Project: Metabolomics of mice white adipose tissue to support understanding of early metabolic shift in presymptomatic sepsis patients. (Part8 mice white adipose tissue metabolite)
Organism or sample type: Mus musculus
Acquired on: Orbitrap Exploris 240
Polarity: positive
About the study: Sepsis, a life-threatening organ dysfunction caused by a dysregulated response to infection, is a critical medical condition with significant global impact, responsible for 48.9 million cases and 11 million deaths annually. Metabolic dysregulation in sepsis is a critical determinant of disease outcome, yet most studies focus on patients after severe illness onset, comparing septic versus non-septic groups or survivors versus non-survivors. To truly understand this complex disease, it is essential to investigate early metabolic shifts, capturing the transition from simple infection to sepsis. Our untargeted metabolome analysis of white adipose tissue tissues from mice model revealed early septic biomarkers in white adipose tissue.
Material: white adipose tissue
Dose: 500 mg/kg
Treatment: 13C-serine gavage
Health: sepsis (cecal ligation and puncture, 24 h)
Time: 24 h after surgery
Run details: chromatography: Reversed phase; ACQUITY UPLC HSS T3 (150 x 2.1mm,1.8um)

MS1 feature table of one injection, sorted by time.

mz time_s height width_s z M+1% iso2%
167.091 262 6.5e5 10 1 6 -
287.687 262 2.4e5 2 - - -
345.250 262 2.1e5 3 - - -
146.118 262 4.4e5 8 1 8 -
262.128 263 1.5e6 3 1 14 -
118.086 263 1.1e6 71 - - -
139.050 263 8.8e5 3 - - -
121.040 263 5.5e5 3 - - -
152.107 263 5.0e5 8 1 11 -
73.969 263 2.9e5 43 - - -
126.066 263 2.1e5 3 - - -
148.977 263 2.0e5 62 - - -
206.048 263 1.8e5 5 - - -
250.080 264 7.1e5 3 1 10 -
200.128 264 6.0e5 3 - - -
113.048 264 2.0e5 3 - - -
364.136 264 1.9e5 3 - - -
266.054 264 1.6e5 3 - - -
403.230 264 9.1e5 3 1 18 -
86.096 264 6.7e5 8 - - -
246.145 264 5.0e5 3 - - -
282.006 264 4.6e5 3 - - -
264.101 264 3.1e5 3 - - -
565.324 264 2.2e5 2 - - -
452.461 264 2.1e5 2 - - -
162.058 264 2.0e5 3 - - -
452.260 264 1.6e5 5 - - -
229.118 264 1.6e5 3 - - -
123.044 265 7.1e5 3 - - -
189.073 265 5.7e5 5 1 5 -
269.113 265 5.5e5 3 - - -
147.044 265 5.0e5 3 - - -
119.049 265 2.8e5 3 - - -
204.063 265 2.8e5 3 - - -
562.480 266 2.1e5 3 - - -
382.110 266 1.6e5 2 - - -
656.226 266 1.3e6 3 3 69 -
656.393 266 1.2e6 3 - - -
787.470 266 7.6e5 3 - - -
787.270 266 6.9e5 3 1 8 -
656.727 266 6.8e5 3 - - -
787.670 266 5.3e5 3 - - -
656.059 266 5.2e5 3 1 20 -
562.766 266 4.4e5 3 - - -
562.623 266 3.5e5 3 - - -
562.910 266 3.4e5 3 - - -
787.871 266 3.4e5 3 - - -
787.069 266 3.1e5 3 1 53 -
205.118 266 2.4e5 3 1 11 -
665.212 266 2.1e5 3 3 81 -
665.045 266 1.9e5 3 3 112 -
409.617 266 1.9e5 3 - - -
641.887 266 1.7e5 3 - - -
187.108 266 1.7e5 3 - - -
574.095 266 1.7e5 3 - - -
279.677 266 1.7e5 2 - - -
563.053 266 1.6e5 3 - - -
207.080 267 6.1e5 3 - - -
233.113 267 3.3e5 3 - - -
345.224 268 1.2e6 3 1 16 -
104.053 268 7.0e5 3 - - -
658.728 268 2.1e5 5 3 66 -
379.554 268 2.1e5 3 - - -
658.562 268 1.9e5 3 3 113 -
455.063 268 1.8e5 3 - - -
455.264 268 1.7e5 3 - - -
258.108 268 4.6e5 3 - - -
379.387 268 1.6e5 3 - - -
186.076 269 1.2e6 3 1 11 -
258.095 269 6.8e5 3 - - -
310.176 269 4.6e5 4 1 14 -
126.055 269 3.7e5 3 - - -
144.065 269 3.3e5 3 - - -
138.055 269 2.5e5 3 - - -
489.254 269 1.9e5 3 - - -
168.065 269 1.6e5 3 - - -
348.070 270 1.2e6 3 - - -
374.149 270 8.0e5 3 - - -
74.060 270 5.7e5 6 - - -
334.161 270 5.7e5 3 - - -
546.288 270 3.7e5 3 - - -
318.177 270 1.8e5 3 - - -
407.207 270 1.6e5 5 - - -
403.230 271 7.4e5 2 - - -
383.198 271 7.2e5 2 - - -
667.078 271 7.2e5 3 1 43 -
260.197 271 5.9e5 3 - - -
227.102 271 3.2e5 3 - - -
130.050 271 2.8e5 3 - - -
217.118 271 2.7e5 3 - - -
374.239 271 2.4e5 2 - - -
356.193 271 2.2e5 2 - - -
375.223 271 2.0e5 3 - - -
331.234 271 1.3e6 2 - - -
289.151 271 8.5e5 3 - - -
292.685 271 5.6e5 2 - - -
223.612 271 4.9e5 3 - - -
102.091 271 2.4e5 3 - - -
665.171 271 1.6e5 3 - - -
665.110 271 1.6e5 5 - - -
377.196 272 7.4e5 3 1 18 -
523.809 272 2.9e5 4 - - -
605.910 272 1.9e5 3 - - -
523.683 272 1.7e5 3 - - -
502.261 272 1.6e5 3 - - -
606.340 272 1.6e5 3 - - -
530.548 272 1.6e5 3 - - -
698.410 273 1.6e6 3 - - -
598.494 273 1.2e6 3 - - -
837.488 273 1.1e6 3 - - -
697.741 273 1.1e6 3 - - -
837.288 273 9.9e5 3 1 15 -
598.351 273 9.4e5 3 - - -
598.637 273 8.7e5 4 - - -
837.689 273 8.3e5 3 - - -
837.890 273 5.5e5 3 - - -
213.134 273 5.2e5 3 2 17 -
706.895 273 5.0e5 3 3 83 -
598.780 273 4.5e5 3 - - -
837.088 273 4.4e5 3 1 63 -
598.208 273 3.9e5 3 - - -
706.728 273 3.2e5 3 3 163 -
606.197 273 2.9e5 3 - - -
598.924 273 2.8e5 3 - - -
848.274 273 1.9e5 3 - - -
639.522 273 1.7e5 5 - - -
599.067 273 1.6e5 3 - - -
247.129 273 1.6e6 3 1 12 -
187.108 273 1.0e6 4 - - -
262.153 273 4.4e5 3 - - -
346.172 273 3.5e5 4 - - -
431.261 273 2.5e5 3 - - -
117.055 273 2.5e5 3 - - -
644.880 273 1.7e5 5 - - -
175.023 274 5.6e5 3 - - -
154.025 274 3.5e5 3 - - -
252.965 274 3.5e5 3 - - -
233.642 274 2.1e5 4 - - -
317.218 274 2.0e5 3 - - -
658.358 274 2.0e5 3 - - -
244.159 274 2.0e5 3 - - -
621.894 274 1.9e5 6 - - -
290.135 274 1.9e5 4 - - -
110.035 274 1.8e5 3 - - -
589.163 274 1.6e5 3 - - -
344.709 275 2.1e5 3 - - -
621.782 275 1.8e5 3 - - -
658.533 275 1.8e5 7 - - -
397.220 275 1.7e5 2 - - -
229.118 275 7.4e5 3 - - -
381.230 275 2.8e5 3 - - -
658.418 275 1.7e5 6 - - -
700.911 275 1.6e5 9 - - -
658.298 275 1.6e5 3 - - -
283.129 276 1.5e6 3 - - -
310.140 276 1.4e6 3 1 15 -
175.108 276 1.1e6 3 - - -
104.071 276 5.3e5 3 - - -
297.108 276 5.2e5 3 - - -
347.229 276 3.4e5 3 - - -
307.169 276 3.2e5 3 - - -
262.140 276 2.9e5 3 - - -
621.839 276 2.4e5 4 - - -
274.212 276 2.4e5 4 - - -
435.202 276 2.1e5 3 - - -
319.161 276 2.0e5 2 - - -
589.372 276 1.7e5 3 - - -
468.220 277 5.9e5 3 1 19 -
374.240 277 3.2e5 3 - - -
392.916 277 2.5e5 3 - - -
154.123 277 1.7e5 3 - - -
247.645 277 1.6e5 3 - - -
215.139 277 1.6e5 3 - - -
150.058 277 5.2e5 3 - - -
118.123 277 3.3e5 3 - - -
337.677 277 3.1e5 2 - - -
338.075 277 2.3e5 2 - - -
217.118 277 2.2e5 3 - - -
90.055 278 9.4e5 3 - - -
219.098 278 4.5e5 3 - - -
130.050 278 3.3e5 3 - - -
241.079 278 2.8e5 3 - - -
402.247 278 2.6e5 3 - - -
700.077 278 2.0e5 6 1 53 -
600.496 278 1.9e5 5 - - -
499.235 278 1.9e5 3 - - -
201.087 278 1.8e5 3 - - -
600.353 278 1.8e5 5 - - -
222.656 279 1.3e6 3 2 16 -
331.234 279 1.2e6 3 - - -
241.155 279 7.4e5 37 1 15 -
215.103 279 3.4e5 4 - - -
568.273 279 2.6e5 3 - - -
136.062 279 2.2e5 5 - - -
432.000 279 2.1e5 3 - - -
600.639 279 2.0e5 6 - - -
260.106 279 5.0e5 3 1 21 -
232.129 279 4.6e5 3 - - -
261.090 279 4.3e5 3 - - -
214.119 279 3.2e5 3 - - -
